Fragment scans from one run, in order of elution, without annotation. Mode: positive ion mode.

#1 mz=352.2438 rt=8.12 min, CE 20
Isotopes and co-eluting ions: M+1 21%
(236.1697,0.041) (235.1649,0.326) (187.0721,0.279) (119.0908,0.054) (118.0869,1.000) (84.0449,0.094) (76.0391,0.044)

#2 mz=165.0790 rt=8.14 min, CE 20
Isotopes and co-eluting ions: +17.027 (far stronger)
(120.0822,1.000)

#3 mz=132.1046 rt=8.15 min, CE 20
(132.1030,1.000) (84.0459,0.944) (73.0651,0.974)

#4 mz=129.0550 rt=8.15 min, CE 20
(84.0442,1.000)

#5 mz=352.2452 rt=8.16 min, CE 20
(236.1695,0.048) (235.1659,0.372) (187.0717,0.142) (119.0907,0.048) (118.0869,1.000) (84.0446,0.063)

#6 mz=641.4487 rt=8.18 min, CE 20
(641.4492,0.458) (525.3757,0.344) (524.3705,1.000)

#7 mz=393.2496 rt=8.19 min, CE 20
(155.0098,1.000) (118.0869,0.891)

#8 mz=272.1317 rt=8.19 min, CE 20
(212.1028,1.000)

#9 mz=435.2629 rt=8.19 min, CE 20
(263.2383,0.981) (155.0103,1.000)

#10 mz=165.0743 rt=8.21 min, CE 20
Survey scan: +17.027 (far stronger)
(120.0815,1.000) (103.0552,0.426)

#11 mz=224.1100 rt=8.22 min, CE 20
(144.0665,0.445) (138.0547,1.000) (126.0557,0.331) (96.0442,0.281)

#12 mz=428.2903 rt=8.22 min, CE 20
(394.2425,0.154) (393.2422,0.806) (314.2770,0.122) (313.2737,1.000) (245.0765,0.312) (239.2346,0.075) (209.0558,0.125) (155.0111,0.414) (98.9836,0.100) (95.0848,0.077)

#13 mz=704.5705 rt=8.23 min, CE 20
(704.5787,0.198) (185.0778,0.078) (184.0739,1.000)

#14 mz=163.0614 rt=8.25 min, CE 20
(120.0810,1.000)

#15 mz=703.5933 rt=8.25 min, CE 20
(701.5632,0.089) (184.0737,1.000)

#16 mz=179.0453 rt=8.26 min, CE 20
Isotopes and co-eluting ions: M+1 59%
(119.0905,1.000)

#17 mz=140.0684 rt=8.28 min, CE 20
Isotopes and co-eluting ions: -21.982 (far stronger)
(140.0689,1.000)

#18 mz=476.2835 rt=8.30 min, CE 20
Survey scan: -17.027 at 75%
(459.2491,0.352) (441.2438,0.485) (363.2920,0.433) (361.2742,0.753) (289.2534,0.309) (287.2353,1.000) (269.2269,0.300) (203.1796,0.272) (173.0207,0.484) (155.0133,0.297) (98.9847,0.459)

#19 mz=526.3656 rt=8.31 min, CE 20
(524.3719,1.000) (506.3637,0.053) (185.0774,0.034) (184.0735,0.443) (104.1072,0.458)

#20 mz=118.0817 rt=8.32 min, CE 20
(72.0808,1.000)

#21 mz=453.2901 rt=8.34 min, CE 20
(421.2750,0.139) (419.2549,0.448) (418.2406,0.145) (417.2386,0.595) (341.3052,0.142) (340.2919,0.150) (339.2897,0.365) (338.2790,0.328) (337.2738,1.000) (265.2526,0.121) (263.2372,0.370) (245.2254,0.126) (173.0224,0.160) (155.0105,0.682) (109.1007,0.113) (98.9841,0.187) (81.0702,0.157)

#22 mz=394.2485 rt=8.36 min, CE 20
(155.0099,1.000)

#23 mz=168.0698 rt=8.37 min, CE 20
(168.0683,0.899) (120.0808,1.000)

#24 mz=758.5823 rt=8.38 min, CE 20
(758.5737,1.000) (184.0730,0.841)

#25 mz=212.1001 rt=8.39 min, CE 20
(212.0950,1.000)

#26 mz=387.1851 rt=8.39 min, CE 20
(130.0872,1.000)

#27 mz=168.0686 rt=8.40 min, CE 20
(168.0697,1.000) (120.0817,0.920)

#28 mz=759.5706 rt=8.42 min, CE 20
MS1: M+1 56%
(759.5710,0.450) (184.0738,1.000)

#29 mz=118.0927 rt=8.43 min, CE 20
(72.0812,1.000)

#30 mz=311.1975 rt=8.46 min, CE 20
(311.1993,1.000)

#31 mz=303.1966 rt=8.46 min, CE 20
(70.0652,1.000)

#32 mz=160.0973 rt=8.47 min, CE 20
(160.0968,1.000) (88.0762,0.248)

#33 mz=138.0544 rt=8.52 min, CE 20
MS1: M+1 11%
(138.0557,1.000) (94.0656,0.278)

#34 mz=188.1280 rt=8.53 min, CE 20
(144.1398,1.000) (128.0704,0.903)

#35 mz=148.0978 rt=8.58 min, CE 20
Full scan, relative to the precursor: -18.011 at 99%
(86.0606,1.000)

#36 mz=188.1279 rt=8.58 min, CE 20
(188.1285,1.000) (144.1385,0.593)

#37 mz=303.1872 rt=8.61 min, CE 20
(116.0712,0.221) (70.0652,1.000)

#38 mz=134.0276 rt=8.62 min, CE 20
(88.0217,1.000)

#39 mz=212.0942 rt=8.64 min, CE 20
(212.0951,1.000)

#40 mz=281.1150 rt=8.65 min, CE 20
(120.0813,1.000) (73.0274,0.730)

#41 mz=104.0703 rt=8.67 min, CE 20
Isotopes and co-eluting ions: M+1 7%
(104.0710,1.000)

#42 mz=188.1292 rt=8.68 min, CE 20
(188.1282,0.614) (144.1392,1.000) (144.0829,0.801) (82.0653,0.912)

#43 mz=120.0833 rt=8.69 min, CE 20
(118.0866,1.000)

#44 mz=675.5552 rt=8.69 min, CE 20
(675.5476,0.598) (184.0730,1.000)

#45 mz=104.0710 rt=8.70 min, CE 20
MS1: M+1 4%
(104.0711,1.000)

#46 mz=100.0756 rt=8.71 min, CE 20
(82.0649,1.000)

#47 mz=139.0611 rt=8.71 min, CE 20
(139.0596,0.413) (110.0610,0.252) (94.0650,1.000) (93.0569,0.307) (92.0496,0.920) (65.0386,0.191)

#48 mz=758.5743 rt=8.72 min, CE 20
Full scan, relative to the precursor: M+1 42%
(758.5675,1.000) (184.0734,0.998)

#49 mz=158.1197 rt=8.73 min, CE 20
(114.1288,1.000) (112.1129,0.793)

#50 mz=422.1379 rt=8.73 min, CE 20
(301.1179,1.000)

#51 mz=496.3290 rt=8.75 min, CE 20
(478.3314,0.092) (313.2744,0.040) (185.0764,0.060) (184.0739,1.000) (105.1102,0.055) (104.1073,0.984) (86.0968,0.050)

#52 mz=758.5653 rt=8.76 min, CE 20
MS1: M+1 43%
(758.5685,0.917) (184.0735,1.000)

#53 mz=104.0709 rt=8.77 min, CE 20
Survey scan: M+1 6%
(104.0713,1.000)

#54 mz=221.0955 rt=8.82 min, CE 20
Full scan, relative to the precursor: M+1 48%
(120.0821,1.000)

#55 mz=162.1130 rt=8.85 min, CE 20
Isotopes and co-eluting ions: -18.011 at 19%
(162.1127,0.139) (120.0813,1.000) (107.0491,0.034) (103.0546,0.269) (93.0693,0.051)

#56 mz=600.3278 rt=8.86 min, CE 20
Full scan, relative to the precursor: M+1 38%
(600.3342,0.079) (167.0906,0.088) (166.0867,1.000) (120.0813,0.259)

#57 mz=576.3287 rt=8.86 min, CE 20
(167.0918,0.114) (166.0872,1.000) (120.0813,0.217)

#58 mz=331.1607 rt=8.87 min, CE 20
(168.0698,0.037) (167.0903,0.090) (166.0869,1.000) (149.0600,0.039) (121.0847,0.079) (120.0812,0.840)

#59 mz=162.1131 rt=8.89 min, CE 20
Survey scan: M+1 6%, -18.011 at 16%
(162.1130,0.144) (131.0498,0.031) (120.0812,1.000) (103.0542,0.295) (93.0701,0.040) (79.0545,0.039)

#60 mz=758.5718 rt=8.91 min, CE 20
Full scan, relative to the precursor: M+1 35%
(758.5700,1.000) (184.0735,0.842)

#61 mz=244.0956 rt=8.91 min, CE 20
(84.0437,1.000)

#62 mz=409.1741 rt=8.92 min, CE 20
(244.0934,0.147) (167.0888,0.125) (166.0867,1.000) (120.0813,0.356)

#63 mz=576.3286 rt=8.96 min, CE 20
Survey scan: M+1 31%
(576.3299,0.088) (167.0914,0.090) (166.0868,1.000) (120.0811,0.156) (116.0712,0.648)

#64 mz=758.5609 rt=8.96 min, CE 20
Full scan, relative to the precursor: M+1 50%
(758.5699,1.000) (184.0738,0.942)

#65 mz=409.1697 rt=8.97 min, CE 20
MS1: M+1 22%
(166.0876,1.000) (120.0804,0.266) (116.0716,0.365)

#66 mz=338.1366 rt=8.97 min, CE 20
(166.0862,0.242) (120.0816,0.293) (116.0709,1.000)

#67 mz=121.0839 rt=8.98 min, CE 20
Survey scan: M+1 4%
(121.0845,0.123) (118.0654,0.038) (105.0450,0.358) (104.0579,0.110) (103.0543,1.000) (102.0467,0.035) (95.0493,0.116) (93.0701,0.167) (91.0542,0.311) (77.0385,0.233)

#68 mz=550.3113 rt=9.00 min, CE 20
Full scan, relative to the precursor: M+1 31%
(550.3120,0.031) (548.2823,0.096) (117.0741,0.057) (116.0710,1.000) (70.0649,0.034)

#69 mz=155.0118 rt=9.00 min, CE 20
(116.0708,0.692) (98.9847,0.423) (70.0652,1.000)

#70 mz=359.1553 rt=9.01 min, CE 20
(116.0712,1.000) (70.0655,0.078)

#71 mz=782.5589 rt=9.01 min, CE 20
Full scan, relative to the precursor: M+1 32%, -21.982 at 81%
(782.5680,0.695) (184.0734,1.000)

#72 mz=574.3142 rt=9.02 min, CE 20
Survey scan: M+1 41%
(166.0864,0.099) (117.0754,0.054) (116.0709,1.000)

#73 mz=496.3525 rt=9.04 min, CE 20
(479.3329,0.038) (478.3304,0.100) (258.1111,0.030) (185.0765,0.058) (184.0741,1.000) (116.0716,0.050) (105.1108,0.065) (104.1072,0.947) (86.0965,0.049)

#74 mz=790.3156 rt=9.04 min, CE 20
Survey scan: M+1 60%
(790.3129,0.619) (788.6151,0.674) (787.6016,1.000) (384.1500,0.464) (292.1027,0.524) (184.0747,0.813)

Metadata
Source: Homo sapiens
Instrument: Bruker Impact II QqTOF
Clinical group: compensated NAFLD-related cirrhosis
Method: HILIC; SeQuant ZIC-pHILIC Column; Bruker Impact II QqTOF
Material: serum
This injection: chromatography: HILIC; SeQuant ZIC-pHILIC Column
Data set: Cirrhosis-related metabolomics study
